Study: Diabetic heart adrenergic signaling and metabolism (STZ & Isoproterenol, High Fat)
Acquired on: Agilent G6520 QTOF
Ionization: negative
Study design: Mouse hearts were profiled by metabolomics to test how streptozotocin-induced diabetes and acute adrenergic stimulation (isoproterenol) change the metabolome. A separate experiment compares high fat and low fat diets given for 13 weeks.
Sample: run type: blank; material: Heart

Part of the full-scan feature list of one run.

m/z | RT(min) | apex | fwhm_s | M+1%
279.149 | 2.95 | 1.2e4 | 6 | -
687.435 | 2.95 | 7.2e3 | 18 | 48
349.189 | 2.97 | 8.6e3 | 7 | 22
493.314 | 2.97 | 6.3e3 | 8 | -
476.259 | 2.98 | 1.6e5 | 12 | 26
426.950 | 2.98 | 2.6e4 | 7 | 11
339.184 | 2.98 | 9.9e3 | 10 | 24
534.216 | 2.98 | 9.1e3 | 13 | 30
478.274 | 3.00 | 9.4e4 | 12 | -
265.135 | 3.00 | 7.3e4 | 6 | 14
436.264 | 3.00 | 2.3e4 | 12 | 28
536.225 | 3.00 | 8.1e3 | 12 | 28
474.243 | 3.00 | 7.0e3 | 11 | 32
240.967 | 3.03 | 5.0e4 | 6 | 7
161.013 | 3.03 | 1.2e4 | 6 | -
452.260 | 3.05 | 7.3e4 | 12 | 25
325.169 | 3.05 | 4.8e4 | 8 | 21
244.896 | 3.07 | 4.7e4 | 6 | 10
248.889 | 3.07 | 1.5e4 | 6 | 9
480.290 | 3.10 | 1.0e5 | 14 | 29
311.154 | 3.10 | 6.3e4 | 7 | 19
207.127 | 3.10 | 8.0e3 | 10 | 16
464.295 | 3.12 | 2.2e4 | 14 | 36
538.243 | 3.12 | 7.1e3 | 15 | -
259.016 | 3.13 | 1.3e4 | 7 | 15
297.139 | 3.17 | 2.3e4 | 7 | 18
229.042 | 3.20 | 1.2e5 | 7 | 13
437.036 | 3.20 | 1.3e4 | 8 | 25
149.088 | 3.20 | 1.2e4 | 7 | 11
283.250 | 3.20 | 1.0e4 | 19 | 21
275.155 | 3.20 | 6.2e3 | 9 | 19
163.052 | 3.23 | 2.9e4 | 59 | -
355.269 | 3.23 | 9.1e3 | 8 | 27
386.220 | 3.23 | 7.0e3 | 8 | 29
367.090 | 3.26 | 5.8e4 | 16 | -
245.001 | 3.26 | 7.3e3 | 8 | 13
395.173 | 3.28 | 2.2e4 | 8 | 25
427.198 | 3.28 | 1.5e4 | 8 | 26
366.093 | 3.28 | 1.4e4 | 31 | -
202.991 | 3.30 | 3.1e4 | 6 | 8
209.074 | 3.30 | 1.1e4 | 7 | 10
397.184 | 3.30 | 7.3e3 | 8 | 20
123.037 | 3.30 | 6.4e3 | 7 | -
227.027 | 3.31 | 1.2e4 | 7 | 17
421.043 | 3.33 | 7.6e3 | 8 | 22
220.930 | 3.35 | 1.1e4 | 7 | -
222.927 | 3.35 | 7.0e3 | 6 | -
213.011 | 3.36 | 5.5e4 | 8 | 10
243.029 | 3.36 | 1.4e4 | 4 | 11
133.058 | 3.36 | 9.8e3 | 9 | 12
201.011 | 3.40 | 3.5e4 | 8 | 9
327.219 | 3.41 | 3.0e5 | 8 | 24
331.249 | 3.41 | 7.0e4 | 9 | 24
230.985 | 3.41 | 2.8e4 | 8 | 11
151.033 | 3.41 | 1.2e4 | 6 | -
421.350 | 3.41 | 8.0e3 | 11 | 34
423.364 | 3.41 | 6.9e3 | 15 | -
367.143 | 3.43 | 7.9e5 | 9 | 22
329.233 | 3.43 | 1.2e5 | 10 | 23
217.014 | 3.43 | 3.4e4 | 5 | -
333.262 | 3.43 | 7.5e3 | 10 | 26
299.245 | 3.45 | 1.9e4 | 9 | 19
425.100 | 3.45 | 8.8e3 | 10 | 23
439.362 | 3.45 | 7.2e3 | 18 | 31
369.157 | 3.46 | 4.3e5 | 9 | 20
119.040 | 3.46 | 2.6e4 | 6 | 9
411.365 | 3.46 | 1.7e4 | 11 | 28
397.345 | 3.46 | 1.5e4 | 8 | -
409.350 | 3.46 | 9.4e3 | 13 | 32
198.996 | 3.48 | 6.7e4 | 8 | 10
427.111 | 3.48 | 9.5e3 | 12 | 23
305.234 | 3.50 | 1.9e5 | 9 | 20
307.250 | 3.50 | 9.1e4 | 9 | 21
483.277 | 3.50 | 7.7e3 | 10 | 34
303.220 | 3.51 | 9.0e5 | 10 | 23
309.265 | 3.51 | 9.1e4 | 9 | 23
441.375 | 3.53 | 8.3e3 | 14 | 32
301.203 | 3.55 | 9.2e4 | 10 | 22
295.250 | 3.55 | 2.4e4 | 10 | 24
363.233 | 3.56 | 7.7e3 | 11 | 28
337.295 | 3.58 | 6.3e3 | 13 | 31
281.235 | 3.60 | 7.1e6 | 12 | 21
461.294 | 3.60 | 1.9e4 | 11 | 27
377.220 | 3.60 | 8.9e3 | 12 | 26
585.463 | 3.61 | 1.1e4 | 9 | 39
283.251 | 3.63 | 2.0e6 | 11 | 20
271.216 | 3.63 | 3.1e4 | 12 | 18
583.448 | 3.63 | 9.5e3 | 9 | 48
186.997 | 3.65 | 1.5e6 | 10 | 8
107.043 | 3.65 | 1.9e5 | 8 | 8
459.277 | 3.65 | 1.6e4 | 11 | 28
1107.972 | 3.65 | 1.6e4 | 9 | 29
396.986 | 3.65 | 1.1e4 | 6 | 21
279.220 | 3.66 | 5.3e6 | 11 | 20
311.280 | 3.66 | 1.8e4 | 21 | 24
555.438 | 3.66 | 6.2e3 | 15 | 38
269.236 | 3.68 | 1.3e5 | 10 | 18
179.046 | 3.68 | 2.3e4 | 71 | 10
267.220 | 3.70 | 6.4e4 | 10 | 20
277.205 | 3.71 | 5.9e5 | 9 | 19
397.189 | 3.71 | 7.7e4 | 8 | 24
123.037 | 3.71 | 9.9e3 | 8 | 10
165.082 | 3.71 | 6.5e3 | 8 | -
255.221 | 3.73 | 6.7e6 | 9 | 19
245.037 | 3.73 | 1.2e5 | 7 | 11
202.991 | 3.73 | 5.1e4 | 9 | 10
399.201 | 3.73 | 2.2e4 | 9 | 25
275.188 | 3.73 | 1.4e4 | 9 | 23
1176.196 | 3.73 | 1.4e4 | 9 | 40
351.206 | 3.73 | 1.2e4 | 10 | 29
435.279 | 3.73 | 9.1e3 | 8 | 31
253.205 | 3.76 | 1.2e6 | 8 | 18
172.982 | 3.78 | 4.0e5 | 7 | 8
297.230 | 3.78 | 4.2e4 | 8 | 21
249.174 | 3.78 | 1.5e4 | 10 | 19
350.012 | 3.78 | 1.1e4 | 7 | 21
241.205 | 3.80 | 1.7e5 | 8 | 17
251.189 | 3.80 | 4.2e4 | 8 | 18
295.215 | 3.80 | 2.0e4 | 10 | 25
230.001 | 3.80 | 6.8e3 | 8 | -
343.213 | 3.81 | 1.7e4 | 12 | 27
271.105 | 3.81 | 1.2e4 | 8 | 16
239.188 | 3.81 | 1.2e4 | 8 | 16
365.326 | 3.83 | 8.1e3 | 15 | 29
709.479 | 3.85 | 1.5e4 | 31 | 40
227.190 | 3.86 | 1.1e6 | 9 | 16
130.079 | 3.86 | 2.7e5 | 56 | -
369.158 | 3.88 | 4.4e4 | 10 | 21
733.523 | 3.90 | 1.1e4 | 24 | 47
293.198 | 3.90 | 8.5e3 | 19 | 23
188.976 | 3.91 | 2.6e5 | 8 | 8
109.022 | 3.91 | 7.1e4 | 8 | 7
371.172 | 3.91 | 2.0e4 | 11 | 22
225.174 | 3.93 | 1.2e5 | 11 | 17
131.082 | 3.93 | 1.9e4 | 56 | -
310.137 | 3.93 | 1.3e4 | 59 | -
204.970 | 3.94 | 4.6e4 | 7 | 9
321.227 | 3.94 | 9.1e3 | 13 | 24
277.131 | 3.96 | 3.1e4 | 10 | 19
223.159 | 3.96 | 2.7e4 | 11 | 15
125.017 | 3.96 | 9.7e3 | 7 | 8
319.213 | 3.98 | 5.6e4 | 13 | 23
269.201 | 3.98 | 1.6e4 | 11 | -
605.382 | 3.98 | 1.4e4 | 12 | 41
213.175 | 3.98 | 1.4e4 | 11 | 15
243.049 | 3.98 | 8.3e3 | 50 | -
383.137 | 3.99 | 5.4e4 | 9 | 23
614.432 | 4.01 | 9.6e3 | 29 | -
759.538 | 4.03 | 1.7e4 | 27 | 47
591.367 | 4.03 | 1.5e4 | 12 | 38
385.150 | 4.03 | 1.3e4 | 11 | 22
736.499 | 4.03 | 1.1e4 | 29 | -
339.311 | 4.03 | 7.7e3 | 21 | -
299.244 | 4.04 | 2.1e4 | 14 | 23
761.523 | 4.04 | 7.4e3 | 30 | 46
317.197 | 4.04 | 7.3e3 | 15 | -
352.070 | 4.06 | 1.1e4 | 10 | 23
237.138 | 4.06 | 1.1e4 | 10 | 18
737.494 | 4.06 | 9.1e3 | 30 | -
735.496 | 4.08 | 2.3e4 | 29 | -
211.159 | 4.09 | 8.4e3 | 11 | 18
199.160 | 4.11 | 3.7e5 | 11 | 13
297.229 | 4.11 | 1.8e4 | 19 | 23
577.353 | 4.11 | 6.2e3 | 11 | -
295.214 | 4.14 | 3.9e4 | 13 | 21
231.010 | 4.16 | 5.3e4 | 11 | 15
153.010 | 4.16 | 4.6e4 | 8 | 8
197.144 | 4.16 | 2.9e4 | 13 | 15
317.044 | 4.16 | 2.3e4 | 11 | 18
89.018 | 4.16 | 7.7e3 | 66 | -
413.183 | 4.19 | 5.5e4 | 11 | 24
187.993 | 4.21 | 2.2e4 | 10 | -
215.021 | 4.23 | 8.9e4 | 52 | 7
161.977 | 4.23 | 3.0e4 | 9 | 6
113.017 | 4.23 | 1.2e4 | 94 | -
226.006 | 4.23 | 8.9e3 | 9 | 14
195.128 | 4.24 | 9.1e3 | 14 | 16
431.298 | 4.24 | 7.8e3 | 11 | 32
309.158 | 4.26 | 6.6e3 | 11 | -
367.090 | 4.28 | 7.1e4 | 43 | 15
217.019 | 4.28 | 3.2e4 | 51 | -
366.093 | 4.28 | 1.8e4 | 43 | -
185.144 | 4.28 | 6.4e3 | 12 | 17
296.121 | 4.29 | 1.9e4 | 50 | -
293.167 | 4.29 | 1.1e4 | 11 | -
173.977 | 4.34 | 3.7e4 | 10 | 8
271.214 | 4.34 | 9.7e3 | 22 | 18
978.944 | 4.38 | 5.1e4 | 12 | -
344.120 | 4.46 | 1.3e4 | 20 | -
187.123 | 4.48 | 1.2e4 | 13 | 12
205.111 | 4.48 | 1.2e4 | 12 | 17
116.064 | 4.49 | 4.3e5 | 63 | 6
171.129 | 4.49 | 1.0e5 | 11 | 12
415.305 | 4.49 | 1.2e4 | 12 | 35
161.124 | 4.49 | 9.4e3 | 10 | 16
159.108 | 4.51 | 1.6e4 | 12 | 16
183.128 | 4.51 | 1.5e4 | 11 | 16
147.036 | 4.51 | 1.3e4 | 31 | -
185.108 | 4.53 | 1.9e4 | 11 | 13
193.113 | 4.53 | 1.5e4 | 12 | 16
286.131 | 4.54 | 2.7e4 | 9 | 22
211.991 | 4.57 | 2.1e5 | 9 | 10
383.130 | 4.57 | 1.7e4 | 18 | 20
169.114 | 4.59 | 2.9e4 | 17 | 12
351.204 | 4.61 | 8.6e3 | 25 | 29
315.239 | 4.64 | 1.3e4 | 12 | -
164.062 | 4.66 | 1.6e5 | 31 | 11
204.074 | 4.67 | 2.9e4 | 25 | -
135.023 | 4.69 | 3.8e4 | 29 | 8
261.029 | 4.69 | 1.4e4 | 27 | 21
405.139 | 4.71 | 1.0e4 | 34 | -
313.224 | 4.71 | 7.1e3 | 14 | 25
203.072 | 4.72 | 2.2e5 | 26 | -
157.114 | 4.72 | 5.6e4 | 12 | 11
335.208 | 4.72 | 1.1e4 | 15 | 23
241.075 | 4.74 | 3.0e4 | 10 | 22
167.097 | 4.74 | 8.9e3 | 21 | -
979.984 | 4.76 | 1.1e5 | 289 | -
221.071 | 4.77 | 1.2e4 | 11 | -
225.053 | 4.77 | 1.1e4 | 28 | -
230.001 | 4.79 | 4.4e4 | 10 | 12
429.283 | 4.79 | 1.8e4 | 12 | 31
150.047 | 4.79 | 8.3e3 | 11 | 15
980.986 | 4.81 | 2.4e4 | 292 | -
187.123 | 4.81 | 1.0e4 | 12 | 16
181.982 | 4.86 | 1.3e4 | 10 | -
165.081 | 4.89 | 4.8e4 | 13 | 13
481.262 | 4.89 | 1.3e4 | 14 | 31
385.153 | 4.91 | 1.6e4 | 12 | 26
148.035 | 4.94 | 1.2e4 | 39 | 10
498.270 | 4.96 | 2.3e4 | 14 | 34
159.093 | 4.96 | 1.1e4 | 11 | 11
292.084 | 4.97 | 2.0e4 | 11 | 20
387.168 | 4.97 | 8.0e3 | 15 | 23
110.969 | 4.97 | 6.4e3 | 10 | -
129.048 | 4.99 | 1.3e5 | 13 | -
143.099 | 5.01 | 7.0e4 | 13 | 9
1050.025 | 5.01 | 1.4e4 | 15 | 33
130.075 | 5.02 | 7.1e3 | 25 | -
197.058 | 5.04 | 1.1e4 | 34 | -
245.996 | 5.09 | 1.0e4 | 10 | -
137.016 | 5.11 | 3.6e5 | 11 | 8
449.237 | 5.11 | 2.7e4 | 11 | 28
1057.993 | 5.11 | 8.3e3 | 10 | 30
982.960 | 5.25 | 3.5e4 | 12 | 22
816.505 | 5.25 | 1.3e4 | 38 | 52
840.528 | 5.25 | 1.2e4 | 60 | 56
141.084 | 5.29 | 8.8e3 | 15 | 12
129.082 | 5.30 | 1.2e4 | 11 | -
115.040 | 5.32 | 9.8e3 | 10 | -
599.298 | 5.34 | 1.6e4 | 13 | 31
294.044 | 5.34 | 7.3e3 | 11 | 16
159.094 | 5.37 | 6.7e3 | 11 | 15
222.981 | 5.37 | 6.3e3 | 11 | -
619.266 | 5.40 | 2.8e4 | 11 | 33
114.049 | 5.44 | 6.8e4 | 56 | -
597.282 | 5.44 | 9.8e3 | 12 | 32
182.036 | 5.47 | 4.2e4 | 9 | 12
138.048 | 5.47 | 1.4e4 | 10 | 11
595.267 | 5.49 | 1.7e4 | 10 | 33
170.064 | 5.50 | 5.6e4 | 9 | -
217.076 | 5.50 | 2.5e4 | 9 | 17
185.087 | 5.50 | 2.3e4 | 9 | 18
169.056 | 5.50 | 2.1e4 | 10 | -
175.061 | 5.50 | 1.4e4 | 6 | 15
173.054 | 5.50 | 1.3e4 | 9 | 17
199.066 | 5.50 | 1.3e4 | 9 | 15
158.028 | 5.50 | 9.2e3 | 8 | -
171.071 | 5.50 | 7.6e3 | 6 | -
165.047 | 5.52 | 1.3e4 | 8 | 16
115.067 | 5.55 | 1.8e4 | 6 | -
446.274 | 5.55 | 1.1e4 | 10 | 37
497.260 | 5.55 | 6.5e3 | 10 | 39
149.052 | 5.57 | 9.0e3 | 8 | 13
499.272 | 5.57 | 8.8e3 | 9 | 35
131.063 | 5.59 | 3.2e4 | 7 | 7
331.160 | 5.59 | 2.1e4 | 7 | 19
465.231 | 5.59 | 1.1e4 | 10 | 30
269.137 | 5.60 | 9.5e3 | 8 | -
413.283 | 5.60 | 6.2e3 | 7 | 23
242.164 | 5.62 | 7.9e4 | 8 | 18
448.289 | 5.64 | 1.7e5 | 9 | 28
506.247 | 5.64 | 7.1e3 | 10 | -
236.081 | 5.64 | 6.7e3 | 7 | 16
391.269 | 5.65 | 3.2e4 | 10 | 29
520.269 | 5.67 | 1.5e4 | 10 | 31
528.213 | 5.69 | 1.9e4 | 7 | 31
117.048 | 5.70 | 7.8e4 | 8 | 6
616.448 | 5.72 | 8.5e3 | 30 | -
333.192 | 5.72 | 6.7e3 | 11 | 22
999.888 | 5.72 | 6.4e3 | 9 | 22
228.149 | 5.74 | 8.7e3 | 9 | -
864.545 | 5.75 | 8.8e3 | 36 | -
737.510 | 5.77 | 1.7e4 | 36 | 44
763.540 | 5.77 | 8.5e3 | 33 | 43
165.033 | 5.77 | 6.8e3 | 9 | -
762.557 | 5.82 | 9.5e3 | 53 | -
241.107 | 5.83 | 8.0e3 | 10 | -
178.041 | 5.87 | 2.6e4 | 12 | -
761.554 | 5.88 | 2.0e4 | 52 | -
180.056 | 6.00 | 4.5e4 | 28 | 12
263.091 | 6.02 | 8.5e3 | 14 | 16
202.038 | 6.03 | 9.6e3 | 22 | -
188.929 | 6.05 | 1.5e4 | 51 | -
352.847 | 6.08 | 6.7e3 | 28 | -
286.877 | 6.08 | 6.5e3 | 24 | -
304.843 | 6.08 | 6.3e3 | 32 | -
246.886 | 6.10 | 1.1e4 | 31 | -
103.033 | 6.27 | 9.6e3 | 19 | -
94.919 | 6.28 | 7.5e3 | 30 | -
92.922 | 6.30 | 1.1e4 | 32 | -
145.991 | 6.50 | 9.5e3 | 43 | -
215.022 | 6.51 | 1.0e4 | 24 | -
508.919 | 6.58 | 6.1e3 | 38 | -
204.960 | 6.61 | 1.1e4 | 121 | -
246.969 | 6.76 | 4.4e4 | 132 | -
474.922 | 6.76 | 7.8e3 | 86 | -
540.891 | 6.76 | 6.8e3 | 91 | -
352.930 | 6.78 | 1.2e4 | 96 | -
286.960 | 6.80 | 1.7e4 | 111 | -
170.034 | 6.81 | 2.3e4 | 43 | -
270.929 | 6.83 | 8.2e3 | 96 | -
434.930 | 6.91 | 1.5e4 | 93 | -
840.546 | 6.93 | 1.3e4 | 47 | 53
662.880 | 6.93 | 6.4e3 | 70 | 37
450.961 | 6.95 | 2.1e4 | 101 | -
410.970 | 7.00 | 5.1e4 | 110 | 12
622.890 | 7.00 | 9.7e3 | 81 | -
744.880 | 7.00 | 6.8e3 | 70 | 45
368.961 | 7.01 | 2.2e4 | 103 | -
516.931 | 7.01 | 1.5e4 | 88 | -
704.888 | 7.01 | 1.1e4 | 75 | -
59.010 | 7.03 | 7.5e4 | 142 | -
802.911 | 7.03 | 7.3e3 | 65 | -
868.877 | 7.03 | 6.4e3 | 56 | -
786.883 | 7.05 | 9.0e3 | 67 | -
492.971 | 7.06 | 3.3e4 | 102 | 15
720.915 | 7.06 | 8.6e3 | 81 | -
305.009 | 7.08 | 3.9e4 | 127 | 11
263.000 | 7.08 | 1.3e4 | 133 | -
556.921 | 7.08 | 9.2e3 | 86 | -
141.009 | 7.10 | 3.4e5 | 136 | 5
427.001 | 7.10 | 2.6e4 | 117 | -
638.920 | 7.10 | 9.7e3 | 81 | 34
551.009 | 7.11 | 1.7e4 | 108 | -
180.999 | 7.11 | 1.4e4 | 155 | -
405.139 | 7.13 | 7.1e3 | 90 | -
826.877 | 7.13 | 6.5e3 | 72 | 42
532.961 | 7.14 | 2.4e4 | 99 | 15
614.960 | 7.14 | 1.8e4 | 89 | 21
598.929 | 7.14 | 1.7e4 | 84 | -
762.916 | 7.14 | 1.0e4 | 58 | -
696.955 | 7.14 | 8.9e3 | 64 | -
328.970 | 7.16 | 5.1e4 | 119 | 9
680.924 | 7.16 | 1.4e4 | 83 | -
738.951 | 7.16 | 8.1e3 | 14 | -
508.999 | 7.19 | 1.6e4 | 109 | -
345.000 | 7.21 | 4.0e4 | 122 | -
223.008 | 7.21 | 2.4e4 | 127 | -
656.958 | 7.21 | 1.4e4 | 89 | -
469.010 | 7.23 | 2.8e4 | 118 | -
574.969 | 7.23 | 2.7e4 | 100 | -
738.938 | 7.24 | 7.2e3 | 13 | -
388.012 | 7.24 | 6.2e3 | 108 | -
387.009 | 7.33 | 4.6e4 | 122 | -
175.033 | 7.44 | 1.7e4 | 81 | -
738.926 | 7.44 | 6.6e3 | 23 | -
633.006 | 7.51 | 8.3e3 | 66 | -
118.044 | 7.53 | 1.1e4 | 111 | -
119.029 | 7.54 | 1.2e4 | 324 | -
207.058 | 7.58 | 8.9e3 | 84 | 15
762.899 | 7.61 | 6.9e3 | 29 | -
817.550 | 7.69 | 1.0e4 | 63 | -
426.919 | 7.69 | 6.2e3 | 139 | -
682.562 | 7.73 | 6.2e3 | 130 | -
816.546 | 7.74 | 2.1e4 | 62 | -
590.919 | 7.79 | 7.1e3 | 121 | -
508.919 | 7.82 | 8.2e3 | 125 | -
632.914 | 7.82 | 6.6e3 | 54 | -
792.504 | 7.91 | 8.7e3 | 53 | -
656.969 | 7.92 | 8.7e3 | 10 | -
550.927 | 7.97 | 1.0e4 | 114 | -
484.957 | 8.02 | 6.1e3 | 122 | -
441.115 | 8.09 | 1.0e4 | 134 | 34
124.000 | 8.19 | 6.3e4 | 114 | 4
118.962 | 8.22 | 1.9e4 | 161 | -
386.927 | 8.22 | 1.4e4 | 139 | -
885.522 | 8.22 | 7.4e3 | 32 | 56
468.928 | 8.26 | 1.1e4 | 136 | -
402.957 | 8.27 | 8.1e3 | 130 | -
656.968 | 8.27 | 7.0e3 | 32 | -
526.965 | 8.29 | 6.4e3 | 115 | -
320.957 | 8.36 | 9.9e3 | 145 | -
222.925 | 8.39 | 9.1e3 | 161 | -
572.461 | 8.42 | 7.0e3 | 43 | -
304.926 | 8.44 | 1.4e4 | 153 | -
444.965 | 8.45 | 9.0e3 | 126 | -
116.965 | 8.47 | 5.5e4 | 164 | -
362.965 | 8.52 | 1.2e4 | 133 | 13
280.965 | 8.52 | 8.1e3 | 136 | -
